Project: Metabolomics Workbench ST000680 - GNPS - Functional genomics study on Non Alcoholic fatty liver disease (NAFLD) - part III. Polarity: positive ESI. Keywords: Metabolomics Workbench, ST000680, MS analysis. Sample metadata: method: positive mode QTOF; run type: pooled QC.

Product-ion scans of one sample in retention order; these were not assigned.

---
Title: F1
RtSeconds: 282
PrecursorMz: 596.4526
moz: [596.452, 417.372, 151.077, 561.422, 579.479, 561.490, 399.386, 543.387, 543.487, 579.504, 543.397]
int: [100, 90, 28, 15, 14, 11, 11, 7, 6, 5, 3]

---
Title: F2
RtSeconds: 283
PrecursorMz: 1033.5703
moz: [1033.575, 643.290, 413.264]
int: [100, 68, 37]

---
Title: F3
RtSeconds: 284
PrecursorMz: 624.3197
moz: [624.321, 512.193, 568.257, 511.190, 567.257, 455.126, 456.126, 281.120, 510.181, 225.057, 337.188, 336.184, 454.127, 223.049, 271.209, 622.334, 272.209, 338.189, 280.116, 273.212, 279.117, 399.073, 224.051, 216.148, 335.184, 566.253, 282.124]
int: [100, 13, 13, 9, 4, 3, 2, 2, 2, 2, 1, 1, 1, 1, 1, 1, 1, 1, 1, 1, 1, 1, 1, 1, 1, 1, 1]

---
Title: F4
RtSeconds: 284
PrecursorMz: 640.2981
moz: [623.316, 567.255, 511.191, 510.189, 622.315, 566.252, 455.130, 454.127, 336.181, 337.183]
int: [100, 24, 24, 15, 9, 8, 6, 5, 4, 3]

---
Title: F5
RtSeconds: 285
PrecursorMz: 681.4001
moz: [621.311, 509.186, 565.250, 335.178, 453.124, 622.316, 279.115, 271.206]
int: [100, 29, 28, 7, 7, 6, 5, 4]

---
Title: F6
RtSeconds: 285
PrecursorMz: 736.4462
moz: [736.440, 116.144, 623.311, 676.412, 622.306, 184.076, 621.344, 116.108, 565.236, 623.297, 621.311, 622.331, 542.496, 509.189]
int: [100, 40, 9, 7, 7, 4, 3, 2, 2, 2, 2, 2, 2, 2]

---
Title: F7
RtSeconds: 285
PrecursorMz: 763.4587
moz: [143.154, 763.456, 703.300, 143.117, 643.292, 621.329, 622.489, 721.305, 719.313]
int: [100, 80, 34, 16, 14, 10, 6, 5, 5]

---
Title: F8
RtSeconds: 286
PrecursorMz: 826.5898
moz: [826.596, 808.580, 184.073]
int: [100, 78, 16]

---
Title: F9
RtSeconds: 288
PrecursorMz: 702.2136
moz: [702.214, 371.101, 355.070, 445.119, 429.089, 341.018, 281.051, 667.176, 223.063, 266.999, 297.083, 519.138, 315.092, 644.299, 207.032, 685.187, 643.293, 651.149, 463.133, 184.073]
int: [100, 47, 45, 38, 36, 19, 14, 13, 10, 8, 8, 3, 3, 3, 3, 3, 2, 2, 2, 1]

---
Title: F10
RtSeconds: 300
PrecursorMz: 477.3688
moz: [59.063, 460.297, 445.351, 445.372, 427.364, 403.347, 149.128, 229.113, 86.072]
int: [100, 39, 20, 18, 11, 10, 8, 8, 3]

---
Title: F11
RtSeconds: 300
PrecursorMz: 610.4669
moz: [431.393, 610.462, 550.315, 165.090, 593.462, 575.430, 593.420, 355.077, 575.504, 543.472, 593.438, 592.454, 539.453, 490.266]
int: [100, 71, 31, 26, 20, 11, 10, 9, 7, 5, 4, 3, 3, 3]

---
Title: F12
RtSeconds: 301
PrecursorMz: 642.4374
moz: [625.411, 642.445, 625.324, 105.071, 467.370, 607.493, 505.366, 625.484, 625.519, 623.414]
int: [100, 60, 25, 10, 7, 7, 5, 4, 4, 4]

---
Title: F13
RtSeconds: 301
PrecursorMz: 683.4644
moz: [683.464, 623.313, 511.187, 59.062, 623.334, 494.402, 610.254, 567.267, 623.361, 405.331, 624.488, 566.262, 623.481, 622.307]
int: [100, 13, 5, 4, 3, 2, 1, 1, 1, 1, 1, 1, 1, 1]

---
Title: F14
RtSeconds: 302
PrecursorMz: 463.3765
moz: [463.379, 445.363, 445.375, 430.083, 399.382, 71.061]
int: [100, 17, 10, 10, 10, 3]

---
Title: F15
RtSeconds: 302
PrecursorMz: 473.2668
moz: [473.264, 59.063, 413.276, 438.371, 147.017, 413.257]
int: [100, 11, 7, 5, 4, 2]

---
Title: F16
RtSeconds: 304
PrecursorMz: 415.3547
moz: [415.359, 359.318, 398.377, 119.086, 151.068, 397.339, 151.074, 135.082, 177.097, 151.086, 88.111]
int: [100, 26, 21, 21, 14, 8, 7, 7, 3, 2, 2]

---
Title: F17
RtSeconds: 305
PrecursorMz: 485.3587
moz: [485.363, 468.418, 436.373, 384.223]
int: [100, 21, 16, 4]

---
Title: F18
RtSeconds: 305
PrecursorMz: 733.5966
moz: [675.543, 184.073, 733.593]
int: [100, 22, 20]

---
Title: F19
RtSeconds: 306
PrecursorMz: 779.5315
moz: [779.533, 697.524, 638.447, 514.470, 514.448, 719.263, 184.075]
int: [100, 61, 17, 6, 5, 5, 3]

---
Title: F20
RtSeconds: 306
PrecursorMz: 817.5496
moz: [817.552, 688.395, 744.460, 632.333, 576.270, 219.172, 757.546, 470.230, 163.111, 800.536, 713.500, 526.289, 697.522, 800.512, 179.108, 503.291, 697.493, 713.466, 800.487, 184.073, 475.257, 346.171]
int: [100, 52, 21, 19, 13, 11, 5, 5, 5, 4, 4, 4, 3, 3, 3, 3, 2, 2, 2, 2, 2, 2]

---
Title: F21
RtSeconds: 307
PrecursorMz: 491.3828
moz: [59.062, 474.314, 101.104, 100.113]
int: [100, 70, 59, 10]

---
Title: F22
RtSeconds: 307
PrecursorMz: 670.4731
moz: [653.445, 519.369, 670.464, 385.293, 501.361, 239.238, 119.087, 653.493, 653.400, 135.084, 654.455, 653.120, 533.336, 263.138]
int: [100, 86, 71, 50, 38, 18, 13, 13, 10, 5, 4, 4, 3, 3]

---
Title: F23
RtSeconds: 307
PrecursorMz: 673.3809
moz: [208.032, 59.061]
int: [100, 13]

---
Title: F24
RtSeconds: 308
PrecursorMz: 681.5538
moz: [681.552, 622.478, 621.309, 498.485, 509.193, 565.228, 679.395, 468.467, 453.132, 59.062, 608.376, 453.091, 639.318, 565.256, 664.466, 621.463, 474.475, 387.196, 279.110, 664.439]
int: [100, 30, 29, 11, 5, 4, 4, 3, 3, 2, 2, 2, 2, 2, 2, 1, 1, 1, 1, 1]

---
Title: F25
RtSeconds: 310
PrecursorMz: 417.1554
moz: [417.160, 357.250, 279.114, 229.005, 357.747, 368.358, 361.091, 184.071, 400.368, 335.122, 335.163, 223.050, 215.144, 400.348, 348.743, 335.188, 271.203, 361.107, 353.365, 334.887, 147.120, 254.895, 162.949, 213.936, 400.327, 399.334, 367.357, 353.321, 133.100, 276.896, 119.082, 117.116, 386.772, 165.029, 149.021, 147.022]
int: [100, 10, 7, 7, 6, 5, 5, 4, 4, 4, 3, 2, 2, 2, 2, 2, 2, 1, 1, 1, 1, 1, 1, 1, 1, 1, 1, 1, 1, 1, 1, 1, 1, 1, 1, 1]

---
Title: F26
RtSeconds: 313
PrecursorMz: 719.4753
moz: [184.072, 719.473, 702.442, 219.173, 441.299, 496.280, 646.382, 301.140]
int: [100, 83, 52, 44, 16, 7, 6, 4]

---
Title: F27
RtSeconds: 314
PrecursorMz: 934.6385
moz: [934.637, 749.425, 693.365, 527.299, 637.300, 731.416, 805.490, 675.356, 581.239, 471.240, 415.174, 619.289, 861.550, 787.480, 563.230, 899.588, 583.363, 639.425, 843.548, 724.550, 723.555, 876.605, 874.439, 861.510]
int: [100, 17, 12, 8, 8, 8, 5, 5, 5, 4, 4, 3, 2, 2, 2, 2, 2, 1, 1, 1, 1, 1, 1, 1]

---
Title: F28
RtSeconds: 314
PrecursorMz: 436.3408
moz: [436.338, 419.330, 149.022, 419.302, 391.281, 391.307, 279.156, 377.125, 261.040, 167.031, 121.029]
int: [100, 56, 53, 24, 24, 14, 12, 12, 12, 11, 8]

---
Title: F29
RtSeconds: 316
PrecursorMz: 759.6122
moz: [701.560, 759.608, 184.073]
int: [100, 24, 19]

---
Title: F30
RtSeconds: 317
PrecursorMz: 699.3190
moz: [640.479, 516.472, 682.398, 184.077, 640.443, 601.510]
int: [100, 62, 42, 40, 36, 31]

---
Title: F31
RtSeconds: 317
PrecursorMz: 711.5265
moz: [711.533, 652.470, 528.484, 694.517, 59.065, 699.514, 698.566, 433.373]
int: [100, 16, 9, 7, 5, 2, 2, 1]

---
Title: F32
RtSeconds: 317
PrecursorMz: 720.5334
moz: [720.531, 184.068, 518.473, 518.521, 690.999, 500.474, 718.245, 680.420, 621.328, 185.068, 690.971, 691.520, 636.406, 518.502, 461.780, 346.003, 695.462, 500.520, 461.793]
int: [100, 8, 6, 3, 3, 3, 3, 3, 3, 2, 2, 2, 2, 2, 2, 1, 1, 1, 1]

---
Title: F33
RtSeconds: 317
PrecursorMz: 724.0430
moz: [664.463, 540.474, 665.472, 724.042, 541.481]
int: [100, 74, 16, 10, 9]

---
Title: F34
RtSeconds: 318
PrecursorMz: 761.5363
moz: [703.568, 219.173, 688.390, 632.331, 761.527, 744.451, 702.566, 184.075, 731.525, 744.417, 185.076, 664.479, 744.495, 203.140, 743.544, 650.420, 702.593, 723.542]
int: [100, 93, 61, 46, 38, 25, 23, 20, 9, 7, 7, 7, 6, 5, 4, 4, 4, 3]

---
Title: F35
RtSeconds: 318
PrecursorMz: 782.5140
moz: [782.517, 724.547, 564.338, 346.172, 219.170, 665.447, 764.561, 184.074, 217.154, 260.171, 303.158, 723.438, 665.473, 132.136, 723.544, 664.475, 764.520, 346.194, 146.980]
int: [100, 13, 12, 6, 5, 4, 4, 3, 2, 2, 2, 2, 1, 1, 1, 1, 1, 1, 1]

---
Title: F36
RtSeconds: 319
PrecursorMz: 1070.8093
moz: [1070.807, 720.565, 621.336]
int: [100, 5, 3]

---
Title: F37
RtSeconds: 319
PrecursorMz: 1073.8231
moz: [723.535, 1073.824, 540.465, 723.588, 664.470, 664.454, 540.495]
int: [100, 70, 17, 15, 13, 9, 6]

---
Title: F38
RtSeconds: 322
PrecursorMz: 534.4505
moz: [534.451, 517.356, 165.096, 517.342, 88.114, 106.086, 475.294, 427.079, 421.379, 363.171, 106.100, 516.498, 439.123, 419.230, 363.186]
int: [100, 13, 12, 11, 11, 9, 7, 7, 7, 5, 3, 2, 2, 2, 2]

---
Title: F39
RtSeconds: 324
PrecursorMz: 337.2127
moz: [59.064, 337.216]
int: [100, 57]

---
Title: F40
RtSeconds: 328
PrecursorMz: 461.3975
moz: [461.396, 177.098, 71.063, 429.386, 429.365, 149.134]
int: [100, 15, 8, 7, 3, 2]
